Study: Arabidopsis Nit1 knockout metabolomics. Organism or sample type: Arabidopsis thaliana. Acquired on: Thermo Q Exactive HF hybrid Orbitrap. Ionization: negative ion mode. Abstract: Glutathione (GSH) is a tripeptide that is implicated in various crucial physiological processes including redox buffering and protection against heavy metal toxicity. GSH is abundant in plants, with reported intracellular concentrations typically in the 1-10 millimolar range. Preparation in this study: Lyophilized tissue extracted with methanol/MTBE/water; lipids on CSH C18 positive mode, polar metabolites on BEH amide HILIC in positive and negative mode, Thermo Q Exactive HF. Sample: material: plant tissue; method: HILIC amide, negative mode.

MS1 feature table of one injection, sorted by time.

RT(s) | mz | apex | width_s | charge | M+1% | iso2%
342 | 341.124 | 2.2e6 | 4 | 1 | 17 | 3
342 | 306.962 | 1.7e6 | 3 | 1 | 7 | 15
342 | 457.208 | 1.0e6 | 3 | 1 | 23 | -
342 | 411.203 | 7.2e5 | 3 | 1 | 25 | -
342 | 407.110 | 7.0e5 | 2 | 1 | 17 | -
342 | 206.049 | 6.1e5 | 3 | - | - | -
342 | 413.084 | 6.0e5 | 2 | 1 | 14 | -
342 | 221.066 | 4.8e5 | 3 | 1 | 4 | -
342 | 401.109 | 4.1e5 | 2 | 1 | 19 | -
342 | 344.027 | 3.2e5 | 3 | - | - | -
342 | 91.002 | 2.0e6 | 8 | - | - | -
343 | 187.860 | 8.7e5 | 3 | - | - | -
343 | 101.023 | 5.5e5 | 7 | - | - | -
343 | 189.857 | 5.5e5 | 3 | - | - | -
343 | 160.841 | 3.9e5 | 2 | - | - | -
343 | 162.838 | 3.7e5 | 2 | - | - | -
343 | 267.072 | 2.6e5 | 3 | - | - | -
343 | 197.807 | 2.5e5 | 2 | - | - | -
343 | 134.894 | 3.6e5 | 5 | - | - | -
343 | 212.056 | 3.0e5 | 2 | - | - | -
344 | 194.927 | 6.1e5 | 4 | - | - | -
344 | 320.959 | 5.8e5 | 3 | - | - | -
344 | 518.013 | 5.0e5 | 4 | - | - | -
344 | 430.760 | 2.8e5 | 3 | - | - | -
344 | 424.037 | 1.4e6 | 3 | 1 | 16 | -
345 | 841.102 | 3.5e6 | 3 | 1 | 32 | 32
345 | 105.011 | 3.2e6 | 2 | - | - | -
345 | 105.014 | 1.7e6 | 3 | - | - | -
345 | 223.028 | 7.4e5 | 3 | - | - | -
345 | 105.510 | 4.6e5 | 3 | - | - | -
345 | 74.989 | 4.6e5 | 3 | - | - | -
345 | 95.949 | 3.3e5 | 3 | - | - | -
345 | 74.990 | 3.2e5 | 3 | - | - | -
345 | 105.512 | 3.0e5 | 3 | - | - | -
345 | 105.264 | 2.4e5 | 3 | - | - | -
345 | 100.932 | 7.9e5 | 12 | - | - | -
345 | 95.951 | 5.6e5 | 3 | - | - | -
345 | 241.002 | 4.7e5 | 4 | - | - | -
345 | 105.262 | 4.4e5 | 3 | - | - | -
345 | 452.019 | 3.8e5 | 3 | - | - | -
345 | 98.955 | 3.0e5 | 4 | - | - | -
346 | 71.012 | 3.2e5 | 2 | - | - | -
346 | 207.051 | 3.0e5 | 5 | - | - | -
346 | 91.002 | 1.8e6 | 3 | - | - | -
346 | 178.036 | 8.2e5 | 5 | - | - | -
346 | 214.880 | 6.4e5 | 2 | - | - | -
346 | 241.899 | 2.5e5 | 1 | - | - | -
347 | 656.148 | 6.8e5 | 3 | 1 | 30 | -
347 | 623.163 | 2.2e6 | 2 | 1 | 32 | 7
347 | 593.152 | 1.0e6 | 3 | - | - | -
347 | 686.158 | 4.4e5 | 2 | 1 | 48 | -
347 | 195.029 | 3.6e5 | 5 | - | - | -
347 | 857.519 | 2.4e5 | 2 | - | - | -
347 | 256.020 | 4.8e5 | 10 | - | - | -
347 | 135.011 | 4.2e5 | 7 | - | - | -
347 | 85.028 | 3.4e5 | 4 | - | - | -
347 | 175.060 | 2.8e5 | 5 | - | - | -
348 | 833.520 | 1.9e6 | 3 | 1 | 48 | 15
348 | 371.135 | 1.0e6 | 3 | 1 | 19 | -
348 | 89.023 | 4.5e5 | 4 | - | - | -
348 | 429.177 | 4.2e5 | 3 | 1 | 23 | -
348 | 132.867 | 3.6e5 | 3 | - | - | -
348 | 181.017 | 3.2e5 | 11 | - | - | -
349 | 831.505 | 2.5e6 | 2 | 1 | 48 | -
349 | 133.050 | 9.6e5 | 6 | - | - | -
349 | 147.065 | 5.1e5 | 9 | 1 | 9 | -
349 | 203.013 | 2.9e5 | 3 | - | - | -
349 | 431.120 | 3.4e6 | 3 | 1 | 17 | 3
349 | 385.114 | 2.6e6 | 3 | 1 | 18 | 4
350 | 236.005 | 3.2e6 | 10 | - | - | -
350 | 142.998 | 2.2e6 | 9 | 1 | 6 | -
350 | 487.125 | 2.1e6 | 2 | 1 | 26 | 6
350 | 448.110 | 8.2e5 | 3 | 1 | 17 | -
350 | 221.118 | 6.6e5 | 2 | 1 | 14 | -
350 | 142.025 | 5.5e5 | 9 | 1 | 7 | -
350 | 94.980 | 5.2e5 | 1 | - | - | -
350 | 289.057 | 5.0e5 | 12 | - | - | -
350 | 629.263 | 4.4e5 | 2 | 1 | 32 | -
350 | 473.203 | 4.3e5 | 2 | 1 | 24 | -
350 | 242.015 | 3.8e5 | 10 | - | - | -
350 | 471.187 | 3.4e5 | 2 | 1 | 26 | -
350 | 63.503 | 2.5e5 | 10 | - | - | -
350 | 325.078 | 2.4e5 | 9 | - | - | -
350 | 498.162 | 3.3e6 | 3 | 1 | 25 | 6
350 | 544.168 | 3.0e6 | 3 | 1 | 24 | 6
350 | 99.008 | 1.4e6 | 2 | - | - | -
350 | 272.089 | 3.7e5 | 3 | - | - | -
350 | 224.005 | 3.0e5 | 10 | 1 | 6 | -
351 | 561.158 | 1.8e6 | 2 | 1 | 23 | 6
351 | 133.013 | 1.0e6 | 9 | 1 | 5 | -
351 | 534.139 | 5.2e5 | 3 | - | - | -
351 | 286.057 | 4.5e5 | 3 | 1 | 14 | -
351 | 594.152 | 3.5e5 | 3 | 1 | 29 | -
351 | 87.007 | 2.5e5 | 12 | - | - | -
351 | 147.029 | 2.4e5 | 12 | - | - | -
351 | 173.008 | 2.5e6 | 13 | - | - | -
351 | 223.024 | 2.4e6 | 8 | 1 | 12 | -
351 | 185.031 | 1.9e6 | 9 | 1 | 5 | 28
351 | 310.093 | 1.2e6 | 3 | 1 | 17 | -
351 | 94.980 | 8.8e5 | 2 | - | - | -
351 | 287.008 | 4.4e5 | 3 | - | - | -
351 | 85.028 | 4.4e5 | 7 | - | - | -
351 | 175.024 | 4.2e5 | 10 | - | - | -
351 | 161.045 | 3.2e5 | 13 | - | - | -
351 | 241.899 | 2.4e5 | 4 | - | - | -
352 | 197.066 | 2.7e6 | 5 | 1 | 8 | -
352 | 99.008 | 1.9e6 | 5 | 1 | 5 | -
352 | 191.019 | 1.8e6 | 12 | 1 | 8 | -
352 | 228.037 | 1.6e6 | 9 | - | - | -
352 | 179.055 | 1.0e6 | 9 | - | - | -
352 | 111.008 | 1.0e6 | 9 | 1 | 6 | -
352 | 132.867 | 7.3e5 | 4 | - | - | -
352 | 89.023 | 7.0e5 | 4 | - | - | -
352 | 101.023 | 5.6e5 | 3 | - | - | -
352 | 187.860 | 5.3e5 | 4 | - | - | -
352 | 535.146 | 4.7e5 | 4 | 1 | 29 | -
352 | 214.880 | 4.6e5 | 4 | - | - | -
352 | 112.984 | 4.0e5 | 7 | - | - | -
352 | 146.965 | 3.6e5 | 4 | - | - | -
352 | 214.056 | 3.3e5 | 5 | - | - | -
352 | 128.958 | 2.8e5 | 11 | - | - | -
352 | 633.097 | 2.5e5 | 2 | - | - | -
352 | 189.857 | 3.5e5 | 4 | - | - | -
352 | 113.023 | 2.8e5 | 12 | - | - | -
352 | 208.985 | 2.6e5 | 7 | - | - | -
353 | 134.864 | 4.8e5 | 9 | - | - | -
353 | 197.056 | 4.6e5 | 3 | 1 | 9 | -
353 | 374.059 | 1.4e6 | 3 | 1 | 13 | 10
353 | 460.132 | 8.2e5 | 4 | 1 | 19 | 11
353 | 215.032 | 4.9e5 | 7 | 1 | 8 | 31
353 | 499.173 | 2.7e5 | 2 | - | - | -
353 | 225.061 | 2.6e5 | 9 | - | - | -
354 | 365.124 | 1.9e6 | 7 | 1 | 21 | 4
354 | 242.052 | 5.9e5 | 9 | 1 | 6 | -
354 | 517.157 | 4.0e5 | 4 | 1 | 26 | -
354 | 133.049 | 8.0e5 | 2 | - | - | -
354 | 89.023 | 7.1e5 | 5 | - | - | -
354 | 115.002 | 4.6e5 | 2 | - | - | -
354 | 223.097 | 2.8e5 | 4 | - | - | -
354 | 216.051 | 2.4e5 | 3 | - | - | -
355 | 656.148 | 9.2e5 | 3 | 1 | 28 | 7
355 | 149.023 | 5.7e5 | 2 | - | - | -
355 | 65.906 | 3.5e5 | 2 | - | - | -
356 | 184.007 | 4.5e5 | 2 | - | - | -
356 | 533.167 | 3.6e5 | 2 | 1 | 23 | -
356 | 451.146 | 3.3e5 | 4 | 1 | 23 | -
356 | 148.006 | 2.9e5 | 4 | - | - | -
356 | 120.995 | 2.9e5 | 5 | - | - | -
356 | 223.119 | 3.6e5 | 3 | - | - | -
356 | 396.170 | 2.7e5 | 2 | - | - | -
357 | 71.013 | 2.0e6 | 7 | - | - | -
357 | 164.047 | 1.8e6 | 5 | - | - | -
357 | 208.037 | 1.7e6 | 6 | - | - | -
357 | 225.065 | 1.4e6 | 6 | - | - | -
357 | 223.071 | 1.3e6 | 3 | - | - | -
357 | 223.074 | 9.9e5 | 6 | - | - | -
357 | 337.150 | 7.5e5 | 3 | - | - | -
357 | 371.135 | 6.9e5 | 2 | 1 | 16 | -
357 | 223.002 | 6.8e5 | 5 | - | - | -
357 | 207.029 | 5.3e5 | 3 | - | - | -
357 | 701.135 | 5.2e5 | 2 | - | - | -
357 | 717.109 | 5.1e5 | 2 | - | - | -
357 | 223.077 | 4.6e5 | 4 | - | - | -
357 | 75.463 | 3.6e5 | 3 | - | - | -
357 | 519.099 | 3.3e5 | 9 | 1 | 42 | -
357 | 85.020 | 3.1e5 | 4 | - | - | -
357 | 403.052 | 3.1e5 | 3 | - | - | -
357 | 169.788 | 2.7e5 | 5 | - | - | -
357 | 323.042 | 2.4e5 | 1 | - | - | -
358 | 321.062 | 1.3e6 | 6 | - | - | -
358 | 75.462 | 9.4e5 | 4 | - | - | -
358 | 85.019 | 5.2e5 | 6 | - | - | -
358 | 163.039 | 4.9e5 | 3 | - | - | -
358 | 510.075 | 3.7e5 | 1 | - | - | -
358 | 75.573 | 3.3e5 | 2 | - | - | -
358 | 337.359 | 3.0e5 | 4 | - | - | -
358 | 331.571 | 2.6e5 | 4 | - | - | -
358 | 135.044 | 2.5e5 | 4 | - | - | -
358 | 383.062 | 2.4e5 | 3 | - | - | -
358 | 239.056 | 2.4e5 | 2 | - | - | -
358 | 337.364 | 2.5e5 | 4 | - | - | -
359 | 149.023 | 3.6e6 | 6 | 1 | 11 | -
359 | 419.029 | 3.4e6 | 2 | 1 | 17 | -
359 | 121.028 | 1.6e6 | 7 | - | - | -
359 | 179.071 | 4.3e5 | 6 | - | - | -
359 | 71.011 | 4.2e5 | 6 | - | - | -
359 | 259.013 | 1.1e6 | 2 | - | - | -
359 | 557.021 | 1.1e6 | 2 | - | - | -
359 | 176.916 | 6.9e5 | 3 | - | - | -
359 | 119.269 | 5.7e5 | 3 | - | - | -
359 | 315.011 | 5.4e5 | 2 | - | - | -
359 | 310.093 | 4.6e5 | 4 | - | - | -
359 | 98.963 | 3.1e5 | 2 | - | - | -
359 | 402.068 | 2.5e5 | 7 | - | - | -
360 | 84.768 | 2.8e6 | 5 | - | - | -
360 | 241.002 | 2.2e6 | 3 | - | - | -
360 | 115.002 | 1.8e6 | 7 | - | - | -
360 | 438.998 | 1.6e6 | 7 | 1 | 25 | 5
360 | 98.955 | 1.3e6 | 3 | - | - | -
360 | 119.266 | 1.2e6 | 3 | - | - | -
